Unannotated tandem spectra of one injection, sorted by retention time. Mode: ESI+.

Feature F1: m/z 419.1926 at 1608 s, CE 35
396.110 [100]
407.878 [87]
397.460 [33]
382.207 [31]
373.947 [28]
378.123 [28]
288.160 [25]
410.232 [16]
391.825 [15]
401.082 [11]

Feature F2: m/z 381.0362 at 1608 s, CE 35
312.939 [100]
311.930 [38]

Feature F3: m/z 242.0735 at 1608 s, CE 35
224.200 [100]
200.819 [49]
203.964 [27]
221.832 [27]
233.150 [26]
171.050 [23]
181.032 [20]
185.023 [14]
157.167 [13]
159.121 [12]

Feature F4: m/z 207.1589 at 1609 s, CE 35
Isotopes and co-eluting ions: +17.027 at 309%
151.140 [100]
133.099 [49]
145.166 [39]
190.992 [37]
89.051 [21]
193.092 [6]
192.172 [4]
189.112 [3]

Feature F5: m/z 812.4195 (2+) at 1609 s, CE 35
737.485 [100]
736.749 [39]
680.349 [31]
681.054 [30]
789.056 [25]
1166.530 [16]
723.637 [12]
1165.550 [12]
666.768 [12]
802.813 [11]

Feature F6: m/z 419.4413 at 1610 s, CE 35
407.785 [100]
396.074 [95]
410.739 [45]
382.233 [43]
373.963 [40]
397.393 [31]
403.656 [29]
288.042 [24]
378.333 [24]
406.657 [22]

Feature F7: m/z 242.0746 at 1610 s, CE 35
224.114 [100]
201.034 [76]
203.988 [35]
178.064 [18]
221.134 [16]
176.060 [16]
183.228 [15]
199.142 [13]
196.201 [11]
210.127 [10]

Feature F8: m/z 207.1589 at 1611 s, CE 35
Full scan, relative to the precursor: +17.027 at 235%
151.169 [100]
133.136 [54]
191.015 [42]
145.118 [28]
193.106 [8]
192.035 [4]

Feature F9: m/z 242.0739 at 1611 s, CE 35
224.224 [100]
206.197 [53]
201.088 [49]
233.159 [44]
214.107 [44]
204.146 [40]
170.180 [39]
168.204 [36]
171.140 [35]
175.979 [32]

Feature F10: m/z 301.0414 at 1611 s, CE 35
210.957 [100]
259.977 [56]
137.106 [52]
236.759 [43]
255.006 [31]
283.108 [30]
226.883 [29]
243.190 [25]
146.950 [24]
245.026 [17]

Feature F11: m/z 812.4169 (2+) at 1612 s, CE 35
737.374 [100]
738.014 [56]
736.752 [48]
680.832 [47]
789.061 [34]
680.201 [28]
1166.609 [20]
681.472 [18]
1165.561 [17]
794.568 [16]

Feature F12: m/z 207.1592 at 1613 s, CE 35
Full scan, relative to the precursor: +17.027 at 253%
151.062 [100]
191.099 [57]
133.108 [45]
145.159 [29]
89.101 [24]
193.052 [11]
192.075 [8]

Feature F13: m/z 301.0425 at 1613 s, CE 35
210.766 [100]
259.899 [35]
137.014 [32]
236.827 [28]
243.002 [28]
147.029 [24]
273.175 [21]
283.165 [19]
226.921 [18]
254.944 [18]

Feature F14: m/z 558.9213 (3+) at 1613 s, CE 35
471.754 [100]
462.466 [71]
503.642 [20]
547.216 [19]
456.488 [11]
546.480 [11]
509.371 [9]
465.659 [8]
706.716 [4]
466.371 [4]

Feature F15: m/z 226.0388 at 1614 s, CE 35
210.033 [100]
209.030 [9]
212.070 [8]
208.103 [6]
184.860 [3]

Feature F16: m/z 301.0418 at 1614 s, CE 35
210.893 [100]
137.029 [55]
236.973 [30]
163.132 [24]
146.997 [22]
227.014 [18]
179.053 [12]
283.136 [10]
243.126 [7]
255.041 [6]

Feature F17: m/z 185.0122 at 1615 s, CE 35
144.038 [100]
141.092 [57]
156.135 [25]
164.090 [15]
177.016 [13]
122.966 [11]
157.169 [11]
113.057 [10]
167.049 [9]
143.059 [7]

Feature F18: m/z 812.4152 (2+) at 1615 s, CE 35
737.230 [100]
681.066 [29]
680.362 [25]
789.027 [21]
738.043 [19]
1166.548 [15]
723.215 [12]
666.949 [10]
794.088 [10]
1165.528 [8]

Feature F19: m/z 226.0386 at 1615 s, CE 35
210.047 [100]
209.185 [10]
211.973 [7]
208.242 [6]

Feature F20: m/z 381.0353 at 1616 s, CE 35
313.053 [100]
311.996 [38]

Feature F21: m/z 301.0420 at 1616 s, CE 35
210.769 [100]
137.043 [45]
236.753 [30]
147.102 [19]
163.059 [17]
178.992 [9]
227.006 [5]

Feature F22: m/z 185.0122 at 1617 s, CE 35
144.073 [100]
140.953 [54]
157.092 [15]
167.112 [14]
176.939 [12]
156.084 [9]
164.000 [9]
113.013 [9]
123.028 [8]
111.080 [7]

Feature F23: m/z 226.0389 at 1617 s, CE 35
210.024 [100]
209.092 [11]
208.183 [9]
212.008 [7]

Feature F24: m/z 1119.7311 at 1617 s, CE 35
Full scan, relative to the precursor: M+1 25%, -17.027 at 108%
999.449 [100]
949.362 [92]
837.491 [65]
752.381 [64]
988.606 [60]
1045.473 [56]
788.083 [43]
1083.566 [28]
399.298 [26]
755.239 [17]

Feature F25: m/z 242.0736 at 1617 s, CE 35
224.184 [100]
201.122 [34]
207.246 [33]
221.109 [25]
225.198 [22]
186.105 [21]
164.987 [15]
84.097 [15]
206.102 [14]
200.189 [14]

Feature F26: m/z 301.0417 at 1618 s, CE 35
210.898 [100]
137.006 [56]
236.833 [27]
147.041 [24]
162.981 [23]
210.150 [14]
178.967 [11]
226.963 [6]
236.188 [5]

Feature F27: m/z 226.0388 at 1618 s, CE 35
210.018 [100]
209.132 [11]
208.120 [7]
212.068 [6]

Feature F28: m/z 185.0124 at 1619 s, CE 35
143.960 [100]
141.047 [49]
156.109 [13]
167.138 [11]
176.934 [11]
157.073 [10]
164.129 [10]
122.982 [8]
112.965 [7]
110.897 [5]

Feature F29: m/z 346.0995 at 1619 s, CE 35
328.282 [100]
301.017 [30]
327.082 [30]
277.951 [19]
339.055 [16]
318.116 [15]
300.133 [14]
225.217 [12]
302.276 [10]
214.933 [9]

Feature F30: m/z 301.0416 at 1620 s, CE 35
210.872 [100]
137.060 [60]
236.854 [33]
147.082 [22]
210.270 [21]
162.978 [20]
178.997 [10]
226.930 [4]
235.920 [4]

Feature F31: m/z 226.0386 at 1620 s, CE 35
210.037 [100]
209.201 [14]
208.177 [10]
212.077 [7]

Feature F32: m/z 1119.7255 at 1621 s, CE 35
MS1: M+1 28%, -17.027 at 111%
741.999 [100]
948.533 [93]
1087.108 [84]
837.850 [71]
1089.325 [60]
1073.384 [41]
900.279 [39]
1040.534 [38]
805.634 [36]
585.384 [31]

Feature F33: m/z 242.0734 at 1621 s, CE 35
214.131 [100]
186.190 [92]
226.262 [87]
225.142 [79]
224.034 [75]
198.958 [73]
212.198 [72]
201.160 [72]
185.211 [67]
153.058 [60]

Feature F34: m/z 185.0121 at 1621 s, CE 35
143.992 [100]
141.023 [45]
156.202 [12]
157.140 [12]
164.063 [11]
167.206 [10]
143.017 [9]
176.944 [7]
122.976 [6]
113.074 [6]

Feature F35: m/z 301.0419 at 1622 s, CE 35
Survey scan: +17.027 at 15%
210.911 [100]
137.075 [49]
236.814 [30]
163.106 [18]
147.039 [17]
178.946 [9]
227.010 [6]
236.133 [4]
283.140 [4]

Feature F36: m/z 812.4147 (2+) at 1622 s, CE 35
737.376 [100]
680.779 [66]
736.758 [50]
738.009 [39]
789.018 [34]
1165.711 [19]
1166.600 [16]
681.550 [15]
802.663 [13]
667.090 [13]

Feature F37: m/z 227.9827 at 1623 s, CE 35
186.976 [100]
212.217 [30]
210.191 [17]
211.204 [12]
165.896 [8]
209.028 [8]
207.027 [7]
182.085 [6]
184.224 [6]
193.189 [5]

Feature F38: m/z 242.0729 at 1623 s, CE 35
201.010 [100]
224.165 [71]
198.094 [47]
169.145 [35]
234.049 [34]
206.050 [31]
232.865 [31]
203.981 [30]
221.938 [26]
224.858 [26]

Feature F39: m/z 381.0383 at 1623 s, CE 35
312.961 [100]
311.958 [34]

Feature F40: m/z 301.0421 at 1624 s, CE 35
210.938 [100]
137.049 [61]
236.872 [42]
162.997 [25]
146.980 [19]
259.886 [15]
283.147 [14]
179.085 [9]
244.980 [8]
285.087 [8]

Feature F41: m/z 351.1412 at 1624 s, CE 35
332.263 [100]
333.089 [98]
334.963 [64]
306.806 [53]
323.073 [36]
336.183 [30]
309.952 [23]
341.966 [22]
305.196 [18]
314.358 [16]

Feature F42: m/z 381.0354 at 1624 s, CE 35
312.969 [100]
312.038 [37]

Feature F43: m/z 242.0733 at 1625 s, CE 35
203.970 [100]
232.784 [74]
201.093 [72]
230.874 [44]
214.049 [41]
221.860 [39]
195.985 [38]
140.141 [29]
167.799 [28]
105.103 [20]

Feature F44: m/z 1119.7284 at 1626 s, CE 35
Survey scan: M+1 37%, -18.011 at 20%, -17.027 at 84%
1089.608 [100]
701.141 [50]
1099.986 [46]
610.316 [34]
792.399 [20]
789.410 [19]
795.645 [18]
605.050 [17]
1090.319 [14]
747.230 [14]

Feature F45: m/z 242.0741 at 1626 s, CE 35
224.158 [100]
222.050 [56]
209.141 [43]
201.157 [42]
168.010 [25]
225.021 [23]
213.269 [20]
231.124 [20]
221.093 [16]
167.179 [16]

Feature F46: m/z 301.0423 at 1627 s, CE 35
283.173 [100]
259.988 [89]
237.142 [85]
244.986 [81]
243.004 [67]
137.131 [66]
254.934 [45]
257.085 [44]
282.112 [42]
285.192 [32]

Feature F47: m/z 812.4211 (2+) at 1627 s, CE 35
737.367 [100]
680.749 [49]
736.653 [35]
788.994 [32]
738.046 [27]
1166.568 [16]
723.282 [16]
680.032 [14]
794.223 [14]
1165.553 [11]

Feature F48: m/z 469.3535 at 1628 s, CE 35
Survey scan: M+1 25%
452.986 [100]
453.911 [68]
451.123 [54]
425.043 [35]
460.878 [34]
363.135 [24]
377.192 [23]
425.921 [22]
354.087 [22]
432.502 [20]

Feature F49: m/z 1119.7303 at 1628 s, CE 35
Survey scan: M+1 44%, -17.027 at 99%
888.761 [100]
1066.985 [90]
957.178 [78]
1041.792 [73]
943.507 [52]
1054.165 [51]
1065.867 [42]
753.589 [40]
1101.942 [39]
971.897 [35]

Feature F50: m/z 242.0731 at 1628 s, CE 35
230.116 [100]
224.225 [99]
203.995 [56]
225.128 [29]
206.079 [28]
213.976 [18]
222.966 [16]
199.227 [14]
207.154 [14]
233.157 [13]

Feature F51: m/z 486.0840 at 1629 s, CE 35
219.123 [100]
356.913 [55]
348.148 [25]
202.010 [10]
179.151 [10]
411.021 [10]
283.081 [8]
308.024 [7]
413.120 [6]
162.119 [5]

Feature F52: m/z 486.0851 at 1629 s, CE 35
219.084 [100]
356.927 [61]
348.088 [26]
410.918 [13]
179.054 [11]
202.100 [11]
283.054 [8]
413.041 [6]
308.171 [6]
162.123 [4]

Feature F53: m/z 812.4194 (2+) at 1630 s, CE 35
737.364 [100]
681.020 [64]
736.731 [51]
738.025 [40]
788.819 [28]
680.171 [24]
1166.530 [21]
723.516 [20]
667.065 [15]
794.095 [15]

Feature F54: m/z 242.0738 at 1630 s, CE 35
224.220 [100]
204.005 [50]
200.971 [35]
221.988 [26]
205.956 [23]
214.112 [22]
218.751 [19]
195.881 [17]
168.024 [16]
184.973 [15]

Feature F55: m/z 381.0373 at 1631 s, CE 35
312.924 [100]
311.889 [31]

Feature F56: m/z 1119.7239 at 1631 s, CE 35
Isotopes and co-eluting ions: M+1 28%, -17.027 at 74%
1013.991 [100]
993.981 [52]
863.782 [43]
1035.260 [37]
1092.811 [35]
957.388 [28]
522.574 [27]
882.964 [25]
486.532 [25]
1007.928 [20]

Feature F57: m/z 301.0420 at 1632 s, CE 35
236.819 [100]
210.754 [89]
259.843 [59]
137.102 [47]
243.174 [33]
282.308 [32]
283.203 [31]
291.790 [27]
163.123 [22]
255.153 [19]

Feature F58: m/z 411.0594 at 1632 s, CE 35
320.960 [100]
395.060 [73]
255.135 [54]
393.081 [33]
214.928 [30]
396.063 [29]
366.996 [28]
401.428 [22]
352.856 [19]
355.070 [18]

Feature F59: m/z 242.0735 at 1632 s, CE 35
195.829 [100]
224.205 [80]
221.817 [64]
200.836 [57]
177.887 [44]
203.868 [44]
198.192 [37]
205.943 [34]
213.994 [29]
169.968 [24]

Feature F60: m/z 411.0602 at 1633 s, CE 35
395.181 [100]
396.104 [94]
394.487 [87]
255.138 [84]
320.861 [84]
367.051 [57]
392.308 [49]
393.028 [45]
215.016 [44]
402.766 [39]

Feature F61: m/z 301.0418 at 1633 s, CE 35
236.934 [100]
162.972 [73]
137.145 [69]
146.997 [32]
259.893 [18]
236.185 [17]
179.033 [14]
242.912 [11]
283.122 [10]
285.072 [8]

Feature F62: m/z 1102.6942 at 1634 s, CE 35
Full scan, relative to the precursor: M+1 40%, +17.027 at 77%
665.220 [100]
666.248 [84]
647.309 [31]
1044.486 [25]
485.318 [25]
1084.627 [24]
1083.740 [21]
648.375 [21]
892.449 [13]
486.306 [11]

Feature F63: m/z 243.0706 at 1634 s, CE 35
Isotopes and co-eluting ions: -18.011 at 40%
224.981 [100]
222.066 [62]
202.149 [29]
197.240 [20]
215.006 [18]
211.213 [17]
220.014 [11]
214.034 [11]
199.237 [10]
227.051 [9]

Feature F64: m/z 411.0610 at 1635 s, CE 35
394.943 [100]
255.088 [70]
366.968 [57]
321.056 [54]
214.988 [49]
395.930 [38]
392.949 [38]
320.332 [29]
392.234 [25]
342.962 [23]

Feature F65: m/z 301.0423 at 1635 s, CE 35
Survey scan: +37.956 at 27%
210.800 [100]
236.833 [91]
137.089 [47]
163.068 [34]
147.047 [19]
259.871 [12]
179.065 [9]
243.124 [8]
283.150 [7]
245.189 [5]

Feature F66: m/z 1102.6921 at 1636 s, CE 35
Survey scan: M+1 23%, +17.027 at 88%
665.218 [100]
666.340 [79]
1084.536 [41]
647.352 [31]
1044.417 [23]
648.476 [23]
485.461 [22]
486.344 [21]
1083.617 [18]
608.467 [11]

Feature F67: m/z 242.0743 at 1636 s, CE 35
214.243 [100]
224.039 [75]
225.164 [67]
207.077 [67]
200.031 [57]
169.025 [42]
206.076 [40]
182.958 [36]
157.083 [30]
204.068 [29]

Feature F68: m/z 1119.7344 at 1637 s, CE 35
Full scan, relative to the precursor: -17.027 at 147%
957.229 [100]
718.074 [97]
1038.114 [53]
397.311 [39]
965.482 [35]
1054.575 [31]
789.252 [29]
1027.336 [18]
818.917 [18]
1033.294 [15]

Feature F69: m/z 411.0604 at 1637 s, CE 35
394.856 [100]
393.115 [43]
395.985 [35]
366.902 [31]
355.238 [26]
255.043 [22]
342.898 [15]
353.095 [15]
392.073 [12]
381.274 [10]

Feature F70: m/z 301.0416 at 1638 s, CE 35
210.793 [100]
236.958 [58]
137.088 [57]
259.978 [57]
283.198 [53]
282.255 [40]
162.981 [34]
147.008 [27]
179.039 [23]
244.895 [20]

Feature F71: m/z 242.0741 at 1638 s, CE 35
224.169 [100]
201.048 [74]
204.111 [54]
157.120 [41]
213.963 [31]
198.068 [30]
230.746 [30]
222.865 [21]
86.046 [21]
206.077 [21]

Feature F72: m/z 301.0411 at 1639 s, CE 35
236.750 [100]
210.900 [83]
259.891 [76]
137.157 [74]
255.080 [61]
243.084 [56]
162.869 [40]
147.140 [36]
283.306 [35]
285.085 [34]

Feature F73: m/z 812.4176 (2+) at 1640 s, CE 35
737.615 [100]
681.049 [50]
736.859 [48]
680.161 [20]
788.844 [19]
666.583 [16]
1166.534 [14]
802.775 [12]
794.181 [11]
1165.562 [10]

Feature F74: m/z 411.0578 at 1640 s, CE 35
395.010 [100]
392.809 [47]
366.888 [36]
367.954 [27]
395.991 [17]
393.412 [15]
353.192 [14]
355.247 [13]
254.851 [11]
397.198 [10]

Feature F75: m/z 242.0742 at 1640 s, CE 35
223.853 [100]
200.929 [76]
233.004 [62]
212.174 [59]
198.078 [51]
199.257 [35]
226.945 [31]
169.965 [30]
203.960 [27]
229.963 [26]

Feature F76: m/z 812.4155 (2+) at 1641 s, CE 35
737.478 [100]
681.040 [38]
736.674 [28]
789.029 [24]
680.230 [20]
1166.567 [13]
666.843 [12]
723.560 [11]
802.753 [11]
794.167 [10]

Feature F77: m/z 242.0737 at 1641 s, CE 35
203.975 [100]
224.181 [92]
170.139 [49]
201.036 [47]
144.110 [30]
169.102 [30]
209.019 [28]
206.228 [26]
225.079 [19]
218.979 [14]

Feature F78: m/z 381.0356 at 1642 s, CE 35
312.969 [100]
312.035 [41]

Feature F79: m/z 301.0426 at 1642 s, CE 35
210.937 [100]
259.945 [93]
137.055 [62]
236.766 [58]
243.179 [45]
210.262 [36]
244.919 [35]
163.097 [33]
147.125 [28]
179.026 [26]

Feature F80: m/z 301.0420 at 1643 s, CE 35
210.981 [100]
137.116 [48]
236.856 [39]
147.111 [26]
162.992 [19]
179.061 [19]
243.111 [7]
260.001 [6]
236.194 [5]
285.223 [5]

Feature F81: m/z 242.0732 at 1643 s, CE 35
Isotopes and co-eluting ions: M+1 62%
224.094 [100]
204.081 [52]
201.004 [51]
196.098 [29]
197.087 [29]
214.062 [28]
225.081 [20]
232.869 [18]
188.929 [17]
221.068 [17]

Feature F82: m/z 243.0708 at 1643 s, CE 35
225.143 [100]
202.050 [36]
235.115 [22]
199.105 [11]
88.107 [10]
200.218 [9]
159.155 [7]
152.982 [7]
215.930 [6]
169.101 [6]

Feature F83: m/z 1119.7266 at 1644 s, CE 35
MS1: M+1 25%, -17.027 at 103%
964.502 [100]
838.141 [95]
506.453 [75]
800.345 [74]
885.678 [71]
354.320 [50]
594.486 [45]
957.211 [38]
663.859 [36]
1102.687 [34]

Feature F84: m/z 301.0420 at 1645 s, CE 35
210.955 [100]
137.123 [53]
236.819 [42]
162.956 [27]
146.991 [23]
179.066 [13]
236.164 [8]
105.086 [3]

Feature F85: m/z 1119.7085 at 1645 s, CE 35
764.667 [100]
709.699 [47]
865.469 [43]
1040.773 [40]
1074.457 [40]
1041.528 [33]
847.338 [31]
802.583 [29]
621.526 [28]
504.380 [28]

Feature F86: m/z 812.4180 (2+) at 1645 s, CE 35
737.321 [100]
680.658 [56]
738.000 [36]
736.709 [34]
789.072 [28]
1166.663 [14]
723.574 [14]
681.463 [13]
1165.690 [13]
667.008 [11]

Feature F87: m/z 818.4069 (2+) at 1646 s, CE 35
736.547 [100]
786.363 [66]
1164.492 [61]
777.935 [54]
787.003 [53]
679.751 [45]
680.417 [33]
801.110 [27]
665.980 [26]
722.621 [24]

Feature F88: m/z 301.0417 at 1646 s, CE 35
210.924 [100]
137.033 [56]
236.841 [46]
163.010 [30]
147.060 [23]
178.990 [13]
236.135 [7]
105.080 [4]

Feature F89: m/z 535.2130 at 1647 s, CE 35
516.981 [100]
518.971 [45]
475.170 [20]
488.082 [17]
503.997 [15]
501.968 [13]
442.929 [13]
503.019 [5]
442.059 [3]
491.079 [3]

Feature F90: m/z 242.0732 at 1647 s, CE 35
200.965 [100]
224.021 [80]
214.040 [78]
198.127 [60]
227.062 [50]
206.129 [47]
210.889 [43]
168.158 [42]
177.888 [38]
233.196 [35]

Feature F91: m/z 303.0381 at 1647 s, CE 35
245.102 [100]
285.098 [69]
256.139 [41]
212.999 [20]
187.141 [17]
275.242 [16]
185.108 [13]
258.998 [13]
284.313 [10]
257.076 [9]

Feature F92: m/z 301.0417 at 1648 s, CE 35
211.053 [100]
137.154 [66]
162.934 [41]
147.127 [33]
179.077 [14]
105.028 [4]

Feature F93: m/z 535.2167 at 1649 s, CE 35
516.972 [100]
518.870 [44]
503.995 [18]
487.959 [16]
501.894 [14]
475.055 [11]
442.989 [10]
503.041 [7]
368.947 [4]

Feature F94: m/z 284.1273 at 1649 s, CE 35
147.066 [100]

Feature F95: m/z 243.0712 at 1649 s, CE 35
225.095 [100]
202.011 [55]
233.890 [23]
157.996 [22]
235.082 [21]
231.057 [19]
198.970 [15]
137.088 [12]
201.134 [11]
198.103 [11]

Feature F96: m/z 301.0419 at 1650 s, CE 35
210.786 [100]
236.856 [54]
137.082 [46]
162.990 [33]
147.042 [22]
179.041 [10]
236.242 [8]

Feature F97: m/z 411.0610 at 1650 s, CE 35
394.994 [100]
366.982 [50]
396.085 [36]
320.316 [33]
254.976 [31]
393.213 [31]
392.372 [27]
400.351 [26]
214.855 [25]
379.191 [25]

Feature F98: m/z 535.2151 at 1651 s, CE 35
516.948 [100]
518.894 [45]
504.084 [17]
487.972 [13]
501.979 [11]
442.971 [9]
475.098 [6]
503.099 [5]
442.099 [3]

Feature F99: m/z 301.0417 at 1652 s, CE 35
210.841 [100]
137.071 [62]
236.982 [60]
163.043 [54]
147.072 [28]
210.220 [19]
179.039 [12]
168.845 [4]
227.050 [4]
105.030 [3]

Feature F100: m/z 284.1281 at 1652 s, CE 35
147.038 [100]

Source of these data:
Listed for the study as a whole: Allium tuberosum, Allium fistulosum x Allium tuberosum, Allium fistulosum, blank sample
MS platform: LTQ-FT (Thermo Fisher Scientific)
Sample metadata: cultivar: Nakamidori; organism: Allium fistulosum x Allium tuberosum; tissue: leaf
Dataset: Comaparaive metabolite analysis of three Allium species
Repository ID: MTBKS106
